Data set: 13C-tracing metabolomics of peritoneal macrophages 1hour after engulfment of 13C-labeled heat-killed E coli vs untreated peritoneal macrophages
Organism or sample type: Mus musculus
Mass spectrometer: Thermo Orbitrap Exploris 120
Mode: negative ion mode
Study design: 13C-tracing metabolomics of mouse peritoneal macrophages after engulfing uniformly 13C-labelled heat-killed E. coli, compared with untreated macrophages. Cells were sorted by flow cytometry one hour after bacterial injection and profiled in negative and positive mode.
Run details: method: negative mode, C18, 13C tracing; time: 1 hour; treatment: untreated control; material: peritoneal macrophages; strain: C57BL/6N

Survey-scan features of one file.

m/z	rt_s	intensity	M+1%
645.327	115	6.9e5	41
77.792	115	6.5e5	-
429.213	115	6.4e5	-
413.182	115	5.5e5	-
287.223	115	4.7e5	-
150.002	115	4.0e5	-
161.914	115	3.7e5	-
695.351	115	3.5e5	-
360.175	115	3.1e5	-
323.150	115	3.0e5	-
157.051	115	2.3e5	-
517.266	115	2.3e5	-
409.099	115	2.3e5	-
396.146	115	2.2e5	-
447.187	115	1.6e5	-
249.113	115	1.3e5	-
285.171	115	5.7e5	-
459.224	115	5.3e5	-
369.192	115	3.9e5	-
332.174	115	3.5e5	-
719.442	115	3.5e5	-
473.276	115	2.9e5	-
66.010	115	2.2e5	-
156.067	115	2.0e5	-
254.148	115	1.8e5	-
147.959	115	1.7e5	-
513.235	115	1.5e5	-
419.265	115	1.3e5	-
287.186	115	8.3e5	16
339.182	115	3.6e5	-
197.082	115	1.9e5	-
447.260	115	1.5e5	-
405.250	115	1.5e5	-
269.103	116	5.1e5	-
305.216	116	4.6e5	-
341.179	116	2.1e5	-
273.207	116	1.5e5	-
194.987	116	1.4e5	-
431.265	116	1.3e5	-
444.232	116	1.3e5	-
207.106	116	7.5e5	-
337.185	116	6.3e5	-
637.360	116	6.1e5	41
545.261	116	1.6e5	-
483.260	116	1.4e5	-
197.118	116	6.9e5	-
211.036	116	5.2e5	-
540.331	116	5.1e5	38
383.208	116	2.7e5	-
177.092	116	2.7e5	-
543.281	116	2.1e5	-
367.176	116	2.0e5	-
372.174	116	1.9e5	-
421.227	117	8.3e5	-
407.187	117	8.0e5	-
366.222	117	5.9e5	-
461.239	117	4.4e5	-
427.234	117	3.8e5	-
820.517	117	3.1e5	-
515.250	117	2.6e5	-
673.358	117	2.4e5	-
295.153	117	2.3e5	-
179.108	117	2.2e5	-
295.086	117	1.9e5	-
381.192	117	1.9e5	-
374.190	117	1.5e5	-
219.088	117	1.5e5	-
441.253	117	7.7e5	-
709.366	117	4.6e5	-
485.278	117	4.2e5	-
733.457	117	3.1e5	-
529.266	117	2.1e5	-
469.244	117	2.1e5	-
141.092	117	1.5e5	-
547.276	117	1.3e5	-
439.197	117	1.2e5	-
543.445	117	7.4e5	33
375.257	117	4.0e5	-
413.218	117	4.5e5	-
345.228	117	4.1e5	-
529.304	117	4.0e5	-
573.329	117	3.9e5	-
311.187	117	3.4e5	-
193.062	117	2.8e5	-
152.035	117	2.1e5	-
458.248	117	1.5e5	-
415.234	118	7.6e5	-
158.061	118	7.4e5	-
165.056	118	6.2e5	-
519.354	118	2.8e5	-
275.186	118	2.7e5	-
409.236	118	1.5e5	-
439.125	118	4.8e5	-
367.231	118	2.2e5	-
231.160	118	2.0e5	-
84.800	118	2.0e5	-
343.249	118	1.8e5	-
723.382	118	1.7e5	-
173.082	118	1.6e5	-
483.224	118	1.4e5	-
